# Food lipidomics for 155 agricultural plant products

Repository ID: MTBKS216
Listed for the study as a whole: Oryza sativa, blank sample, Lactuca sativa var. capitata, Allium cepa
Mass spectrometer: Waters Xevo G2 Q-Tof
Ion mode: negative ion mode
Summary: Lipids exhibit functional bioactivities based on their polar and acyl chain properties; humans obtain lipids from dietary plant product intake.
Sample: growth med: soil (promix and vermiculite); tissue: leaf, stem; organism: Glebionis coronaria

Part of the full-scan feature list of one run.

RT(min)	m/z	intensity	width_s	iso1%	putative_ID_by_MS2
1.75	109.041	8.2e2	5	-
1.80	485.282	1.4e4	4	32
1.85	786.437	6.9e2	2	-
1.88	162.839	6.8e2	1	-
2.03	221.843	7.6e2	5	-
2.06	178.842	1.7e3	23	-
2.06	109.041	7.4e2	5	-
2.08	219.844	7.0e2	3	-
2.11	768.451	8.4e2	2	-
2.12	178.841	1.4e3	9	-
2.15	493.290	2.5e3	3	28
2.16	610.372	8.2e3	5	28
2.16	493.294	2.6e3	6	26
2.18	550.351	9.9e2	4	34
2.26	180.840	7.1e2	21	-
2.28	660.426	2.4e3	3	46
2.32	176.844	1.4e3	10	-
2.32	743.415	1.1e3	4	-
2.33	753.443	2.5e3	4	52
2.33	770.460	2.7e3	2	53
2.33	221.842	8.6e2	1	-
2.37	176.846	8.5e2	4	-
2.38	765.455	7.3e2	3	-
2.39	766.450	7.3e2	2	-
2.39	765.444	7.4e2	4	-
2.40	658.410	1.5e3	5	-
2.41	783.466	7.7e2	4	-
2.42	645.417	3.6e3	3	41
2.43	853.484	7.4e2	4	-
2.43	635.391	1.1e3	2	-
2.46	636.425	4.4e3	3	-
2.49	176.843	8.7e2	7	-
2.50	746.464	3.8e3	3	39
2.51	109.040	6.8e2	3	-
2.53	176.844	9.9e2	3	-
2.54	664.422	1.1e3	3	-
2.54	652.422	1.5e3	4	-
2.55	671.463	8.4e2	3	21
2.58	634.411	3.1e3	4	-
2.58	180.840	7.3e2	19	-
2.59	872.534	7.3e2	3	-
2.61	851.514	1.1e3	5	-
2.62	851.526	1.1e3	1	-
2.62	197.807	6.9e2	6	-
2.63	784.481	4.7e3	4	41
2.67	279.233	3.7e3	3	-
2.67	176.841	1.0e3	4	-
2.67	785.476	9.3e2	2	-
2.68	176.843	1.1e3	13	-
2.69	280.236	8.0e2	2	-
2.69	997.579	1.2e3	5	-
2.69	645.416	9.0e2	4	58
2.70	968.564	6.9e2	2	-
2.70	998.584	7.6e2	3	-
2.71	967.567	1.0e3	4	-
2.73	968.569	7.2e2	2	-
2.73	951.568	7.4e2	5	-
2.76	219.847	6.8e2	8	-
2.77	848.528	8.8e2	4	-
2.78	760.478	6.9e3	3	42	C39H71NO11P-
2.78	798.499	1.5e3	4	41
2.81	671.466	6.8e2	4	-
2.82	197.809	7.4e2	5	-
2.84	176.846	9.7e2	3	-
2.84	195.812	7.4e2	6	-
2.87	690.440	7.1e2	2	-
2.88	759.481	7.0e2	2	-
2.89	255.236	1.1e3	2	-
2.90	605.405	1.3e3	3	-
2.90	856.538	1.9e3	3	-
2.91	180.840	6.8e2	4	-
2.93	868.515	6.7e2	3	46
2.93	774.497	1.7e3	3	60
2.94	109.040	7.6e2	9	-
2.94	887.472	7.4e2	1	-
2.94	851.514	2.3e3	2	-
2.95	833.506	1.8e3	3	61
2.95	805.507	1.0e3	3	-
2.95	825.497	2.5e3	5	-
2.95	841.495	1.3e3	2	44
2.95	835.522	6.2e3	4	47
2.95	852.515	2.0e3	5	-
2.96	789.518	1.7e3	4	-
2.96	827.494	9.4e2	3	54
2.96	840.537	7.6e2	3	-
2.98	787.495	1.0e3	5	-
2.98	887.488	9.1e2	3	-
2.98	787.504	1.2e3	3	-
2.98	826.493	1.2e3	5	-
3.00	605.411	8.0e2	3	-
3.02	219.842	7.6e2	2	-
3.02	109.041	1.0e3	2	-
3.04	671.464	7.8e2	5	-
3.05	840.534	7.9e2	3	44
3.06	823.467	1.6e3	3	37
3.06	842.555	8.8e2	5	-
3.08	858.548	3.4e3	4	51
3.11	811.469	2.0e3	4	-
3.11	695.467	7.7e2	11	-
3.12	816.540	9.3e2	2	-
3.14	835.520	1.6e3	3	-
3.14	837.534	7.8e2	3	-
3.16	619.421	1.2e4	4	38
3.16	609.392	2.6e3	3	44
3.18	936.457	1.3e3	5	-
3.20	837.482	1.7e5	5	50
3.20	483.358	5.0e3	4	42
3.20	178.842	2.0e3	8	-
3.21	937.417	9.5e2	6	-
3.22	834.546	2.1e3	5	65
3.22	935.450	1.7e3	5	-
3.22	835.541	1.3e3	9	-
3.25	953.546	1.2e3	4	59
3.26	607.422	6.0e3	4	41
3.26	818.544	9.3e2	3	-
3.26	788.473	7.2e2	3	22
3.26	597.392	1.1e3	3	-
3.29	813.482	1.5e4	4	51
3.31	619.421	1.1e4	5	53
3.31	737.489	1.2e3	4	-
3.31	611.390	9.6e2	4	-
3.32	736.497	2.2e3	4	-
3.34	765.467	2.6e3	3	40
3.34	829.482	1.6e3	7	34
3.34	739.456	1.8e3	3	37
3.34	824.542	1.7e3	3	-
3.35	801.486	1.8e3	5	44
3.38	839.498	6.3e4	4	49
3.38	937.468	1.6e3	4	43
3.38	967.560	1.4e3	4	56
3.39	621.437	1.7e4	5	39
3.40	611.411	2.1e3	6	33
3.40	789.476	1.3e3	7	-
3.42	855.502	3.2e3	6	54
3.43	955.560	1.8e3	4	-
3.44	789.489	1.1e3	7	-
3.44	805.489	9.4e2	4	-
3.46	738.507	8.8e3	3	44	C41H74NO8P [M-H]-
3.46	997.558	7.8e2	3	-
3.47	767.491	7.1e2	6	-
3.48	705.451	5.2e3	5	35
3.48	913.466	1.6e3	5	-
3.48	800.547	1.0e3	6	-
3.50	815.498	1.7e5	5	49
3.50	998.564	1.9e3	5	-
3.53	981.578	1.6e5	7	58
3.53	1484.948	2.5e4	6	47
3.53	935.574	1.4e4	7	-
3.53	996.596	2.3e3	9	-
3.53	831.503	2.1e3	7	41
3.56	741.470	7.3e4	7	46
3.56	511.390	1.6e4	7	-
3.56	841.509	1.2e4	11	54
3.60	791.496	4.1e3	11	-
3.62	743.486	1.0e5	7	42
3.62	822.529	1.9e4	11	58	PC 36:6, C44H76NO8P [M+HCOO]-
3.62	1487.978	1.7e4	7	85
3.62	734.477	5.5e3	4	-
3.62	1521.013	1.3e3	7	-
3.64	806.511	7.8e2	6	-
3.67	817.514	4.8e4	6	51
3.67	833.525	2.9e4	16	-	PI 34:2, C43H79O13P [M-H]-
3.67	707.466	1.3e4	6	43	C40H68O8P-
3.67	776.552	1.3e4	6	-
3.67	730.547	1.1e4	5	38	C40H77NO10 [M-H]-
3.67	1550.064	4.6e3	5	-
3.67	778.559	2.4e3	5	-
3.67	1451.964	1.2e3	5	-
3.71	983.593	1.4e4	7	-
3.71	681.449	4.4e3	7	34
3.71	985.597	3.1e3	9	-
3.71	799.531	8.1e2	5	-
3.71	938.594	8.0e2	9	-
3.73	843.529	3.8e3	9	49
3.75	773.520	9.5e3	6	48
3.75	836.519	4.8e3	7	20
3.75	1518.015	1.6e3	7	-
3.79	819.527	4.9e5	6	50
3.79	824.546	1.7e4	10	52	PC 36:5, C44H78NO8P [M+HCOO]-
3.79	793.517	1.1e4	8	-
3.79	1599.071	2.3e3	8	78
3.79	827.554	7.1e2	8	-
3.82	745.504	3.6e4	8	-	PG 34:2, C40H75O10P [M-H]-
3.82	736.496	1.4e4	6	-	PE 36:5, C41H72NO8P [M-H]-
3.82	683.469	6.8e3	8	36
3.82	747.514	4.5e3	8	-
3.82	1492.018	2.6e3	14	78
3.82	1458.008	7.2e2	6	-
3.86	959.598	7.0e4	8	54
3.86	709.484	8.3e3	11	57	*OCC(COP(=O)(O)OC)O* with * = 2 chains, 36:4 in total, C40H71O8P [M-H]-
3.86	719.491	5.4e3	13	49
3.89	795.528	1.7e4	7	-
3.89	760.559	1.0e4	7	-
3.89	714.557	4.1e3	7	-
3.89	797.536	2.0e3	9	-
3.89	812.528	1.5e3	8	-
3.92	985.614	1.2e4	9	-
3.95	800.548	2.8e4	6	44	PC 34:3, C42H78NO8P [M+HCOO]-
3.95	721.505	1.5e4	5	-	PG 32:0, C38H75O10P [M-H]-
3.95	383.356	1.3e3	15	-
3.97	821.545	7.6e4	7	50
3.97	712.493	1.2e4	7	40	PE 34:3, C39H72NO8P [M-H]-
3.97	1489.030	1.7e3	14	-
3.97	811.515	1.3e3	5	-
3.97	839.536	9.0e2	10	-
3.97	766.539	8.4e2	12	-
4.00	826.563	3.3e4	11	52
4.00	685.484	1.9e4	9	40	C38H70O8P-
4.00	1525.063	1.4e3	7	-
4.00	845.552	1.1e3	9	-
4.00	788.552	7.2e2	11	-
4.04	738.510	2.4e4	8	49	PE 36:4, C41H74NO8P [M-H]-
4.04	747.521	1.4e4	8	40	PG 34:1, C40H77O10P [M-H]-
4.04	861.552	4.3e3	8	63
4.04	700.496	9.7e2	11	-
4.07	961.612	1.8e4	7	56
4.07	848.556	1.4e3	10	-
4.07	776.553	1.0e3	15	-
4.10	711.498	3.0e3	9	-
4.10	776.543	1.4e3	13	-
4.10	951.583	9.3e2	5	-
4.11	987.627	1.8e3	4	54
4.11	411.382	9.6e2	7	-
4.12	797.546	9.0e3	9	-
4.14	797.542	1.9e4	5	45
4.14	1560.126	2.3e3	6	100
4.14	773.535	9.2e2	5	40
4.16	802.562	6.5e4	6	50
4.16	816.575	1.1e3	9	-
4.16	743.549	7.7e2	8	-
4.20	714.509	5.0e4	6	50	PE 34:2, C39H74NO8P [M-H]-
4.20	1493.066	4.5e3	5	89
4.20	1473.071	2.0e3	6	58
4.20	1430.023	1.9e3	6	110
4.22	823.559	2.1e4	6	53
4.22	813.530	2.2e3	8	-
4.22	840.552	1.4e3	9	48
4.22	815.532	7.9e2	8	-
4.26	828.577	1.2e4	11	52
4.26	687.499	1.9e3	9	48
4.26	769.559	7.5e2	7	-
4.29	741.527	2.4e3	6	-
4.31	749.534	2.6e3	8	52
4.31	963.625	1.6e3	4	50
4.33	176.844	1.1e3	7	-
4.35	766.542	7.4e2	7	-
4.36	713.510	1.5e3	9	-
4.36	792.529	6.7e2	9	-
4.38	799.559	2.0e4	5	44
4.38	443.355	1.2e4	5	30
4.38	789.531	2.9e3	5	47
4.38	816.550	2.8e3	8	65
4.38	782.537	1.2e3	5	26
4.38	832.616	9.9e2	5	-
4.40	411.384	5.7e3	5	30
4.40	816.562	2.9e3	6	61
4.40	795.563	1.3e3	6	-
4.40	728.518	7.8e2	5	-
4.43	990.542	2.0e3	8	-
4.43	1317.908	1.7e3	3	-
4.43	1319.911	1.5e3	4	-
4.43	989.639	1.4e3	7	73
4.43	931.488	6.9e2	5	75
4.44	969.513	2.5e3	10	-
4.44	991.531	1.7e3	8	-
4.46	825.576	4.9e3	5	39
4.46	1004.473	8.6e2	5	-
4.47	951.515	2.7e5	5	73
4.47	965.529	5.8e3	5	97
4.47	716.529	1.2e3	9	58
4.49	995.537	2.5e3	8	79
4.49	1001.540	9.5e2	7	-
4.49	1057.581	6.7e2	5	-
4.50	989.539	1.7e3	8	-
4.50	943.485	1.4e3	7	-
4.50	1066.496	1.4e3	8	-
4.52	968.512	4.1e3	9	-
4.52	942.489	1.3e3	8	-
4.52	970.509	1.2e3	7	-
4.52	433.370	1.0e3	4	27
4.55	804.577	6.9e3	13	57
4.55	176.842	9.2e2	9	-
4.58	1011.537	7.4e3	6	91
4.58	475.379	6.3e3	5	30	C30H51O4-
4.60	742.540	4.3e3	6	51
4.60	820.560	9.0e2	4	48
4.62	872.648	7.8e2	4	-
4.63	830.593	9.8e3	10	54	PC 36:2, C44H84NO8P [M+HCOO]-
4.65	770.575	7.5e2	4	-
4.66	367.358	3.6e3	5	-
4.66	768.557	1.6e3	6	-
4.66	368.366	1.1e3	5	-
4.67	801.571	3.9e3	4	76
4.67	791.555	8.3e2	4	-
4.67	818.575	7.8e2	4	47
4.68	791.544	1.0e3	6	-
4.68	814.565	8.7e2	12	-
4.68	856.608	7.5e2	6	-
4.69	1014.548	7.0e2	6	-
4.70	1273.871	1.4e3	3	78
4.72	990.539	2.0e3	7	67
4.73	951.516	5.7e4	5	73
4.73	968.509	3.2e3	5	68
4.73	955.518	2.9e3	6	-
4.73	941.486	1.9e3	5	69
4.73	965.531	1.4e3	5	92
4.73	1065.493	1.4e3	5	106
4.73	989.544	1.3e3	6	-
4.73	992.522	1.1e3	5	-
4.73	1003.497	8.7e2	8	-
4.75	1003.520	9.5e2	9	-
4.79	974.629	1.2e3	7	-
4.79	928.637	8.4e2	5	-
4.79	898.682	7.6e2	5	-
4.81	860.647	1.5e4	5	59	C47H90NO12-
4.81	814.642	8.0e3	6	44
4.81	877.638	4.9e3	7	68
4.81	851.623	2.6e3	6	-
4.81	852.614	2.2e3	7	49
4.81	827.588	1.8e3	9	79
4.81	899.668	1.2e3	4	65
4.81	913.623	9.0e2	6	-
4.81	902.644	6.8e2	4	-
4.83	886.663	7.9e3	6	60
4.83	840.658	4.2e3	5	59
4.83	903.654	2.7e3	6	53
4.83	852.625	2.3e3	7	46
4.83	912.605	1.4e3	7	-
4.83	1000.643	7.3e2	5	-
4.86	471.385	1.3e4	5	30
4.86	876.634	3.1e3	6	-
4.86	458.437	8.0e2	8	42
4.87	938.624	9.4e2	7	75
4.89	997.517	8.6e2	18	-
4.91	814.557	1.1e3	21	75
4.91	439.417	1.4e3	7	-
4.91	381.376	7.5e2	5	-
4.91	679.481	7.1e2	8	66
4.92	935.517	6.3e3	4	79
4.92	844.648	1.3e3	4	50
4.92	802.559	1.3e3	16	-
4.92	938.524	1.1e3	5	40
4.92	695.462	8.4e2	7	-
4.95	998.518	7.5e2	4	-
4.95	693.454	7.9e2	7	-
4.96	912.665	7.3e2	6	-
4.96	545.424	7.4e2	3	-
4.96	870.670	7.0e2	4	-
4.98	691.421	7.5e2	5	-
4.99	531.444	1.4e4	5	36
5.00	461.402	4.9e3	5	26
5.00	832.607	1.2e3	13	-
5.00	594.442	1.1e3	6	-
5.00	997.530	8.0e2	8	-
5.02	875.661	1.4e3	5	-
5.03	874.662	2.9e3	5	60
5.03	864.630	2.9e3	3	50
5.03	828.662	1.5e3	6	64
5.03	926.623	9.0e2	5	62
5.04	770.569	3.3e3	6	-
5.04	953.530	2.9e3	6	65
5.04	891.654	1.8e3	5	67
5.04	828.650	1.7e3	6	55
5.04	890.648	9.9e2	6	-
5.04	854.672	6.9e2	4	38
5.05	900.677	1.2e3	5	-
5.06	503.412	2.4e4	5	38	C32H55O4-
5.06	566.406	1.0e3	4	-
5.07	771.577	1.4e3	6	30
5.09	969.520	2.4e3	7	86
5.09	671.464	8.8e2	19	-
5.12	533.451	8.1e2	5	-
5.14	671.467	1.4e3	3	23
5.14	883.534	1.6e3	5	79
5.14	842.592	1.1e3	4	59
5.14	695.463	8.1e2	5	-
5.15	109.041	7.7e2	7	-
5.15	609.563	1.6e3	4	51
5.15	688.564	1.5e3	4	50
5.16	698.598	1.9e3	5	54
5.16	652.584	1.2e3	4	-
5.18	395.390	1.7e4	5	28
5.21	1287.925	2.3e4	6	110
5.21	928.507	3.1e3	10	73
5.21	927.506	3.0e3	9	-
5.21	989.501	2.8e3	10	60
5.21	1423.982	2.3e3	5	121
5.21	1053.516	1.0e3	12	-
5.24	937.535	4.7e5	7	73
5.24	951.551	1.3e4	7	70
5.24	954.535	4.5e3	11	67
5.24	939.762	2.9e3	8	-
5.24	1081.412	1.1e3	9	42
5.24	531.449	7.2e2	10	42
5.28	888.679	6.1e3	6	-
5.28	890.687	1.2e3	6	-
5.30	976.561	2.5e3	12	61
5.30	842.675	2.3e3	9	-
5.30	978.544	1.2e3	4	-
5.31	1051.515	2.0e3	12	79
